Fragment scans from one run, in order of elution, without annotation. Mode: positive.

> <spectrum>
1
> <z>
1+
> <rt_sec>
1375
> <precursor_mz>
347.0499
|Mass|norm. int. (%)|
|:-:|:-:|
|68.979|2|
|82.040|2|
|108.850|2|
|144.130|2|
|167.032|20|
|171.105|2|
|185.042|3|
|202.187|2|
|203.009|13|
|210.893|4|
|212.951|3|
|261.169|2|
|275.146|2|
|347.051|100|

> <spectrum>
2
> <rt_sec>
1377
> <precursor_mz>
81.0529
|Mass|norm. int. (%)|
|:-:|:-:|
|63.007|35|
|64.014|9|
|65.994|100|
|81.053|61|

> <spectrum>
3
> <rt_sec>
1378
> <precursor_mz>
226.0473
|Mass|norm. int. (%)|
|:-:|:-:|
|64.896|2|
|113.888|2|
|120.056|5|
|178.061|2|
|180.175|4|
|226.048|100|

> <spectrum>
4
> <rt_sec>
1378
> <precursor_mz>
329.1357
|Mass|norm. int. (%)|
|:-:|:-:|
|63.929|2|
|129.018|6|
|194.920|12|
|204.990|3|
|208.083|5|
|208.094|5|
|210.862|3|
|229.106|3|
|238.924|3|
|329.137|100|

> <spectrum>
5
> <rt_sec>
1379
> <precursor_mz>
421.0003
|Mass|norm. int. (%)|
|:-:|:-:|
|71.086|4|
|80.948|13|
|90.977|14|
|146.982|16|
|158.964|9|
|203.008|6|
|209.106|6|
|221.019|84|
|221.056|5|
|223.016|35|
|238.985|45|
|240.982|92|
|321.144|11|
|421.001|100|

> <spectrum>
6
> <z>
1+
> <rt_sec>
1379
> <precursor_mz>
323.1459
|Mass|norm. int. (%)|
|:-:|:-:|
|62.982|2|
|69.070|1|
|97.101|2|
|109.101|2|
|186.912|3|
|186.953|1|
|220.883|3|
|235.131|3|
|250.895|3|
|261.146|1|
|264.910|3|
|296.899|2|
|305.173|2|
|323.146|100|

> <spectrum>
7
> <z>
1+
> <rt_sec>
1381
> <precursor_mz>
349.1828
|Mass|norm. int. (%)|
|:-:|:-:|
|55.052|1|
|82.057|1|
|91.984|1|
|167.031|4|
|180.062|1|
|205.004|2|
|208.958|1|
|239.099|1|
|261.182|1|
|287.198|1|
|291.155|1|
|349.182|100|

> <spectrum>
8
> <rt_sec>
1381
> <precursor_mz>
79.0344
|Mass|norm. int. (%)|
|:-:|:-:|
|61.011|35|
|62.019|9|
|63.998|100|

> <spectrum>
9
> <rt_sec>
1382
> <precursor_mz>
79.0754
|Mass|norm. int. (%)|
|:-:|:-:|
|61.011|34|
|62.019|8|
|63.998|100|

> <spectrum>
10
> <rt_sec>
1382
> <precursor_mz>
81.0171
|Mass|norm. int. (%)|
|:-:|:-:|
|63.007|20|
|64.014|5|
|65.994|60|
|81.017|100|

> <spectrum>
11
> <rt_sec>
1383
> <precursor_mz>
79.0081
|Mass|norm. int. (%)|
|:-:|:-:|
|61.011|35|
|62.019|8|
|63.998|100|

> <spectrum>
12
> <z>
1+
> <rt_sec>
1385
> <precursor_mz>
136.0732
|Mass|norm. int. (%)|
|:-:|:-:|
|77.881|16|
|86.115|20|
|136.076|100|

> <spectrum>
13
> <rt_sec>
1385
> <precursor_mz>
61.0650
|Mass|norm. int. (%)|
|:-:|:-:|
|61.011|17|
|61.040|5|
|61.065|100|
|61.084|25|

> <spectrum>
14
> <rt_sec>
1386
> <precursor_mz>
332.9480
|Mass|norm. int. (%)|
|:-:|:-:|
|75.894|10|
|76.017|11|
|146.855|12|
|157.019|11|
|273.110|18|
|332.948|100|

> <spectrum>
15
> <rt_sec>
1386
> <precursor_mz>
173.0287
|Mass|norm. int. (%)|
|:-:|:-:|
|116.966|6|
|130.982|8|
|144.998|10|
|156.998|6|
|159.013|100|
|173.029|29|

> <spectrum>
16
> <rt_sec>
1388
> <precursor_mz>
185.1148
|Mass|norm. int. (%)|
|:-:|:-:|
|51.960|5|
|67.062|5|
|80.888|5|
|81.933|6|
|81.991|5|
|99.872|5|
|139.043|7|
|150.127|5|
|157.101|9|
|173.879|5|
|185.115|100|

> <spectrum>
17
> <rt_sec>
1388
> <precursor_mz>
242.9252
|Mass|norm. int. (%)|
|:-:|:-:|
|106.951|5|
|180.063|100|
|197.090|26|

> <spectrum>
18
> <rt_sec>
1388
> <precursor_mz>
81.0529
|Mass|norm. int. (%)|
|:-:|:-:|
|63.007|26|
|64.014|7|
|65.994|75|
|81.053|100|

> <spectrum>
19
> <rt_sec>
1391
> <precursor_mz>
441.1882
|Mass|norm. int. (%)|
|:-:|:-:|
|78.907|7|
|80.948|17|
|85.113|7|
|90.977|13|
|100.899|6|
|171.005|31|
|178.946|12|
|189.016|8|
|208.141|20|
|315.156|100|
|317.395|6|
|409.739|7|
|432.189|7|
|441.185|21|

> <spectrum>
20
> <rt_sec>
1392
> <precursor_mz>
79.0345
|Mass|norm. int. (%)|
|:-:|:-:|
|61.011|34|
|62.019|9|
|63.998|100|

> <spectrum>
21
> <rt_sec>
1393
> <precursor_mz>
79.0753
|Mass|norm. int. (%)|
|:-:|:-:|
|61.011|33|
|62.019|8|
|63.998|100|

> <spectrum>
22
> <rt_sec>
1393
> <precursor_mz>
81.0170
|Mass|norm. int. (%)|
|:-:|:-:|
|63.007|21|
|64.014|5|
|65.994|62|
|81.017|100|

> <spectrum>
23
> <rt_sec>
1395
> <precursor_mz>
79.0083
|Mass|norm. int. (%)|
|:-:|:-:|
|61.011|34|
|62.019|8|
|63.998|100|

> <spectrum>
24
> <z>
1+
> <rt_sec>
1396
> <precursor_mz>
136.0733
|Mass|norm. int. (%)|
|:-:|:-:|
|83.928|13|
|136.076|100|

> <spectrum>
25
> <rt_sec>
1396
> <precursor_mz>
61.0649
|Mass|norm. int. (%)|
|:-:|:-:|
|61.011|26|
|61.040|4|
|61.065|100|
|61.084|30|

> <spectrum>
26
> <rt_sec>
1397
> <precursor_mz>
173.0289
|Mass|norm. int. (%)|
|:-:|:-:|
|116.966|5|
|130.982|9|
|144.998|10|
|156.998|6|
|159.013|100|
|173.029|26|

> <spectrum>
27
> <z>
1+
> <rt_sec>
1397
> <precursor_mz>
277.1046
|Mass|norm. int. (%)|
|:-:|:-:|
|61.018|6|
|70.904|7|
|80.050|8|
|95.086|7|
|96.045|6|
|203.107|7|
|277.102|100|

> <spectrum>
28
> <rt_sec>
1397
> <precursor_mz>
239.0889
|Mass|norm. int. (%)|
|:-:|:-:|
|58.084|3|
|84.012|3|
|89.060|4|
|140.904|3|
|170.980|8|
|221.118|5|
|239.089|100|

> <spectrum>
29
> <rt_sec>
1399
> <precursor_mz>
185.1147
|Mass|norm. int. (%)|
|:-:|:-:|
|51.043|5|
|115.838|6|
|117.948|5|
|119.109|6|
|157.101|6|
|185.115|100|

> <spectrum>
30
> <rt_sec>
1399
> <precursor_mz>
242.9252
|Mass|norm. int. (%)|
|:-:|:-:|
|106.951|10|
|180.063|100|
|197.090|31|

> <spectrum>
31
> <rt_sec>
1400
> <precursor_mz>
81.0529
|Mass|norm. int. (%)|
|:-:|:-:|
|63.007|36|
|64.014|8|
|65.994|100|
|81.053|91|

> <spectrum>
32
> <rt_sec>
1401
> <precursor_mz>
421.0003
|Mass|norm. int. (%)|
|:-:|:-:|
|80.948|20|
|90.977|20|
|146.982|16|
|158.964|18|
|203.008|6|
|208.794|7|
|216.923|8|
|221.019|71|
|221.055|8|
|223.016|42|
|238.985|52|
|240.982|100|
|321.144|15|
|421.001|98|

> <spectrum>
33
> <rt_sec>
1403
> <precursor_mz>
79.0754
|Mass|norm. int. (%)|
|:-:|:-:|
|61.011|35|
|62.019|8|
|63.998|100|

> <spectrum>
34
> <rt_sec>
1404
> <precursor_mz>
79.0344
|Mass|norm. int. (%)|
|:-:|:-:|
|61.011|34|
|62.019|8|
|63.998|100|

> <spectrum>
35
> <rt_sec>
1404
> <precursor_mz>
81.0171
|Mass|norm. int. (%)|
|:-:|:-:|
|63.007|22|
|64.014|5|
|65.994|60|
|81.017|100|

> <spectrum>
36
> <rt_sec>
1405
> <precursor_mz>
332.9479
|Mass|norm. int. (%)|
|:-:|:-:|
|56.016|14|
|62.914|18|
|128.860|14|
|143.138|18|
|249.049|13|
|265.222|15|
|279.052|14|
|289.014|16|
|332.949|100|

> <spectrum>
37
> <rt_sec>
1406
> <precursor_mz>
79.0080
|Mass|norm. int. (%)|
|:-:|:-:|
|61.011|34|
|62.019|9|
|63.998|100|

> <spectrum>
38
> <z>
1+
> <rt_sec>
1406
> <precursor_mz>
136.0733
|Mass|norm. int. (%)|
|:-:|:-:|
|68.881|16|
|84.010|18|
|92.074|18|
|108.081|21|
|136.076|100|

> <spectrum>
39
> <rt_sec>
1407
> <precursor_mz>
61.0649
|Mass|norm. int. (%)|
|:-:|:-:|
|61.011|48|
|61.040|5|
|61.065|100|
|61.084|32|

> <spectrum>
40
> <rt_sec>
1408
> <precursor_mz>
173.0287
|Mass|norm. int. (%)|
|:-:|:-:|
|116.966|5|
|130.982|10|
|144.998|10|
|156.998|6|
|159.013|100|
|173.029|25|

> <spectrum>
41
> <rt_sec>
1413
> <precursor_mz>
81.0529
|Mass|norm. int. (%)|
|:-:|:-:|
|63.007|32|
|64.014|8|
|65.994|92|
|79.054|4|
|81.053|100|

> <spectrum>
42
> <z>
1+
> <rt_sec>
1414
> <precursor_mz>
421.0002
|Mass|norm. int. (%)|
|:-:|:-:|
|80.948|12|
|90.977|13|
|146.982|25|
|158.964|15|
|203.008|5|
|203.044|5|
|208.186|8|
|221.019|68|
|221.055|7|
|223.016|42|
|238.985|43|
|240.982|90|
|321.144|24|
|421.001|100|

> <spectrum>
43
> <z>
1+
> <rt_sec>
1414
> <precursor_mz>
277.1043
|Mass|norm. int. (%)|
|:-:|:-:|
|67.055|8|
|69.070|8|
|85.963|5|
|93.070|5|
|93.086|6|
|165.127|7|
|165.921|6|
|189.090|7|
|277.102|100|

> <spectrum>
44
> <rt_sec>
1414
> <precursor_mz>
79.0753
|Mass|norm. int. (%)|
|:-:|:-:|
|61.011|34|
|62.019|8|
|63.998|100|

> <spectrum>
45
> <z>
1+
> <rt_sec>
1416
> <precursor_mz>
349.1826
|Mass|norm. int. (%)|
|:-:|:-:|
|70.960|1|
|167.032|4|
|169.994|1|
|180.062|1|
|205.004|1|
|261.181|2|
|262.078|1|
|291.155|1|
|331.186|2|
|349.182|100|

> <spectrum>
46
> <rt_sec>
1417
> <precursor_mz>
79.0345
|Mass|norm. int. (%)|
|:-:|:-:|
|61.011|35|
|62.019|8|
|63.998|100|

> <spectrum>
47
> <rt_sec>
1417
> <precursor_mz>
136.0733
|Mass|norm. int. (%)|
|:-:|:-:|
|63.053|100|
|72.027|80|

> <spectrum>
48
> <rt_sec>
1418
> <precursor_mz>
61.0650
|Mass|norm. int. (%)|
|:-:|:-:|
|61.011|22|
|61.040|5|
|61.065|100|
|61.084|40|

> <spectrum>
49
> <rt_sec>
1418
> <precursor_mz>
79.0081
|Mass|norm. int. (%)|
|:-:|:-:|
|61.011|34|
|62.019|9|
|63.998|100|

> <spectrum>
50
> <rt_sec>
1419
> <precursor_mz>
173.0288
|Mass|norm. int. (%)|
|:-:|:-:|
|116.966|5|
|130.982|9|
|144.998|12|
|156.997|6|
|159.013|100|
|173.029|25|

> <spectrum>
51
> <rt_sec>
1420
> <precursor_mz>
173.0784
|Mass|norm. int. (%)|
|:-:|:-:|
|116.966|5|
|130.982|10|
|144.998|10|
|156.998|6|
|159.013|100|
|173.079|45|

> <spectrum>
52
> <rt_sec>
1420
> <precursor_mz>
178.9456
|Mass|norm. int. (%)|
|:-:|:-:|
|137.012|5|
|148.935|69|
|165.007|13|
|178.946|100|

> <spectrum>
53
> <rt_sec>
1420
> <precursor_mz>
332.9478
|Mass|norm. int. (%)|
|:-:|:-:|
|57.967|14|
|70.065|13|
|120.952|14|
|194.071|13|
|275.112|19|
|330.283|15|
|332.949|100|

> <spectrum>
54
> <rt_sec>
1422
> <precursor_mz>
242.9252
|Mass|norm. int. (%)|
|:-:|:-:|
|106.951|8|
|180.063|100|
|197.090|25|

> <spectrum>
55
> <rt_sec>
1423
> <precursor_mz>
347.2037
|Mass|norm. int. (%)|
|:-:|:-:|
|60.025|1|
|73.883|1|
|167.032|9|
|185.042|2|
|203.008|6|
|294.247|1|
|301.830|1|
|335.923|1|
|347.203|100|

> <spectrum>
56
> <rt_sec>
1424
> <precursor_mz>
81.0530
|Mass|norm. int. (%)|
|:-:|:-:|
|63.007|28|
|64.014|7|
|65.994|80|
|81.053|100|

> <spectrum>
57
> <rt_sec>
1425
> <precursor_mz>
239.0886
|Mass|norm. int. (%)|
|:-:|:-:|
|75.872|3|
|82.092|3|
|91.892|2|
|137.837|3|
|170.980|11|
|180.064|4|
|207.099|4|
|211.012|4|
|225.055|3|
|239.089|100|

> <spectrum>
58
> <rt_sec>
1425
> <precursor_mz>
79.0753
|Mass|norm. int. (%)|
|:-:|:-:|
|61.011|34|
|62.019|9|
|63.998|100|

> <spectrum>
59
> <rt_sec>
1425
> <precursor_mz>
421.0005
|Mass|norm. int. (%)|
|:-:|:-:|
|80.948|11|
|90.977|8|
|146.982|14|
|158.964|6|
|216.923|7|
|221.019|73|
|223.016|39|
|238.985|52|
|240.982|91|
|321.144|10|
|363.164|4|
|421.001|100|

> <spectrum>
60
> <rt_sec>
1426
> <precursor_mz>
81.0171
|Mass|norm. int. (%)|
|:-:|:-:|
|63.007|21|
|64.014|5|
|65.994|64|
|81.017|100|

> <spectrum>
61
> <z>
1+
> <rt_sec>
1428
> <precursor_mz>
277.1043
|Mass|norm. int. (%)|
|:-:|:-:|
|57.044|6|
|69.070|7|
|80.050|6|
|88.890|6|
|95.086|6|
|96.045|8|
|103.027|5|
|121.974|5|
|189.089|9|
|208.172|15|
|277.102|100|

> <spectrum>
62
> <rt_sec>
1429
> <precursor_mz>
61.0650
|Mass|norm. int. (%)|
|:-:|:-:|
|61.011|20|
|61.040|5|
|61.065|100|
|61.084|44|

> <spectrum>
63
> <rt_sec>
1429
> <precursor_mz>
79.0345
|Mass|norm. int. (%)|
|:-:|:-:|
|61.011|34|
|62.019|9|
|63.998|100|

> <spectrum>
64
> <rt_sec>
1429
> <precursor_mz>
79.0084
|Mass|norm. int. (%)|
|:-:|:-:|
|61.011|34|
|62.019|8|
|63.998|100|

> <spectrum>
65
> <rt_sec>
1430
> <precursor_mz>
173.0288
|Mass|norm. int. (%)|
|:-:|:-:|
|116.966|5|
|130.982|9|
|144.998|11|
|156.998|5|
|159.013|100|
|173.029|27|

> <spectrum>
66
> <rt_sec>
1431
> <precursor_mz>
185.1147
|Mass|norm. int. (%)|
|:-:|:-:|
|54.084|4|
|83.865|5|
|129.018|5|
|139.042|7|
|149.097|5|
|157.101|9|
|185.115|100|

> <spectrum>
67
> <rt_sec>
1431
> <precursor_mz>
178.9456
|Mass|norm. int. (%)|
|:-:|:-:|
|62.982|5|
|137.012|7|
|148.935|81|
|155.023|4|
|165.007|21|
|178.946|100|

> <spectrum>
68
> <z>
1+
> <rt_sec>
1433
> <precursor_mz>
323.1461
|Mass|norm. int. (%)|
|:-:|:-:|
|62.982|2|
|69.070|2|
|81.070|2|
|83.086|2|
|95.085|2|
|132.838|1|
|185.033|1|
|208.884|3|
|235.130|3|
|235.168|2|
|258.194|2|
|264.910|2|
|305.172|3|
|323.147|100|

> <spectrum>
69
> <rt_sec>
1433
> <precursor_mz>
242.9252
|Mass|norm. int. (%)|
|:-:|:-:|
|106.951|4|
|180.063|100|
|197.090|28|

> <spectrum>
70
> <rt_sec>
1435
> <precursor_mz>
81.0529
|Mass|norm. int. (%)|
|:-:|:-:|
|63.007|32|
|64.014|7|
|65.994|92|
|81.053|100|

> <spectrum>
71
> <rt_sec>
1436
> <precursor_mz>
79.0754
|Mass|norm. int. (%)|
|:-:|:-:|
|61.011|34|
|62.019|9|
|63.998|100|

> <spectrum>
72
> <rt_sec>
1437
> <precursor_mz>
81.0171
|Mass|norm. int. (%)|
|:-:|:-:|
|63.007|22|
|64.014|6|
|65.994|62|
|81.017|100|

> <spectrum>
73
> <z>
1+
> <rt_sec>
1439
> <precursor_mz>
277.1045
|Mass|norm. int. (%)|
|:-:|:-:|
|81.945|6|
|93.069|6|
|96.045|9|
|121.101|8|
|208.794|18|
|219.876|7|
|277.102|100|

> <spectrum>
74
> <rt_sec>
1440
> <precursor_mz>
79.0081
|Mass|norm. int. (%)|
|:-:|:-:|
|61.011|35|
|62.019|8|
|63.998|100|

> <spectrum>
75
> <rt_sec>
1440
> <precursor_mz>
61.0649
|Mass|norm. int. (%)|
|:-:|:-:|
|61.011|21|
|61.040|4|
|61.065|100|
|61.084|50|

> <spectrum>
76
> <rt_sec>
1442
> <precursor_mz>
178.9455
|Mass|norm. int. (%)|
|:-:|:-:|
|137.012|9|
|146.996|4|
|148.935|74|
|155.023|6|
|165.007|26|
|178.946|100|

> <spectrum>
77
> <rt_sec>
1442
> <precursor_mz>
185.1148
|Mass|norm. int. (%)|
|:-:|:-:|
|56.960|4|
|66.004|5|
|71.054|4|
|79.017|4|
|90.963|5|
|139.042|7|
|157.102|10|
|185.115|100|

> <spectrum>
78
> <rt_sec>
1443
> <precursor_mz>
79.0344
|Mass|norm. int. (%)|
|:-:|:-:|
|61.011|34|
|62.019|9|
|63.998|100|

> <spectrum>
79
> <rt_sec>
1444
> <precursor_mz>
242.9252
|Mass|norm. int. (%)|
|:-:|:-:|
|106.951|6|
|180.063|100|
|197.090|28|

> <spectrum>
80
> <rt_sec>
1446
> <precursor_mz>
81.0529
|Mass|norm. int. (%)|
|:-:|:-:|
|63.007|24|
|64.014|6|
|65.994|70|
|81.053|100|

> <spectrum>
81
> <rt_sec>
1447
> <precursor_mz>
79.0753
|Mass|norm. int. (%)|
|:-:|:-:|
|61.011|34|
|62.019|9|
|63.998|100|

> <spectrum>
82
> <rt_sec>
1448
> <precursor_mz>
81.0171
|Mass|norm. int. (%)|
|:-:|:-:|
|63.007|21|
|64.014|5|
|65.994|61|
|81.017|100|

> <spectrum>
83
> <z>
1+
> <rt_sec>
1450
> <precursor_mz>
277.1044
|Mass|norm. int. (%)|
|:-:|:-:|
|69.070|5|
|96.045|5|
|137.837|4|
|143.155|5|
|189.089|4|
|191.921|4|
|216.867|4|
|277.102|100|

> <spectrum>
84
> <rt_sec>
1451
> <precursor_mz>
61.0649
|Mass|norm. int. (%)|
|:-:|:-:|
|61.011|13|
|61.040|4|
|61.065|100|
|61.084|55|

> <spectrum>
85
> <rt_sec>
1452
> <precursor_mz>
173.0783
|Mass|norm. int. (%)|
|:-:|:-:|
|116.966|5|
|130.982|9|
|144.998|11|
|156.998|6|
|159.013|100|
|173.079|41|

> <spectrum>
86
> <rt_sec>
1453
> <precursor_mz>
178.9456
|Mass|norm. int. (%)|
|:-:|:-:|
|137.012|10|
|146.996|3|
|148.935|76|
|155.022|6|
|165.007|40|
|178.946|100|

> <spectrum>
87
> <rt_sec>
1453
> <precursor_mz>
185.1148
|Mass|norm. int. (%)|
|:-:|:-:|
|70.985|4|
|126.906|4|
|139.009|6|
|139.042|4|
|143.086|5|
|157.101|10|
|179.137|5|
|185.115|100|

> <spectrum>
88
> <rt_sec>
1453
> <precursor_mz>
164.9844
|Mass|norm. int. (%)|
|:-:|:-:|
|86.993|5|
|101.008|13|
|105.003|14|
|119.019|100|
|133.035|37|
|137.030|32|
|151.045|12|

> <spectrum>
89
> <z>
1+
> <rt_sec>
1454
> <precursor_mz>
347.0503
|Mass|norm. int. (%)|
|:-:|:-:|
|66.936|2|
|77.086|2|
|82.065|2|
|131.919|2|
|145.925|2|
|167.032|24|
|185.042|6|
|190.236|2|
|203.009|14|
|204.987|2|
|209.099|5|
|236.195|2|
|294.177|2|
|347.051|100|

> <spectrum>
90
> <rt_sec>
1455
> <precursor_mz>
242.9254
|Mass|norm. int. (%)|
|:-:|:-:|
|106.951|7|
|180.063|100|
|197.090|30|

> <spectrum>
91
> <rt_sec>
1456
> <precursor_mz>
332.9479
|Mass|norm. int. (%)|
|:-:|:-:|
|86.083|10|
|92.036|10|
|257.217|10|
|332.948|100|

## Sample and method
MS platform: Q Exactive HF
Study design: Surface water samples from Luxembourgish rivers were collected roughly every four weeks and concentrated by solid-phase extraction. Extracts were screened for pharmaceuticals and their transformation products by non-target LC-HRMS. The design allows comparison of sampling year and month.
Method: LC-HRMS Q Exactive HF, positive mode
Setting: river, Luxembourg monitoring
Extract: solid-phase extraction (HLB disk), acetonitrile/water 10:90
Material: river surface water
Title: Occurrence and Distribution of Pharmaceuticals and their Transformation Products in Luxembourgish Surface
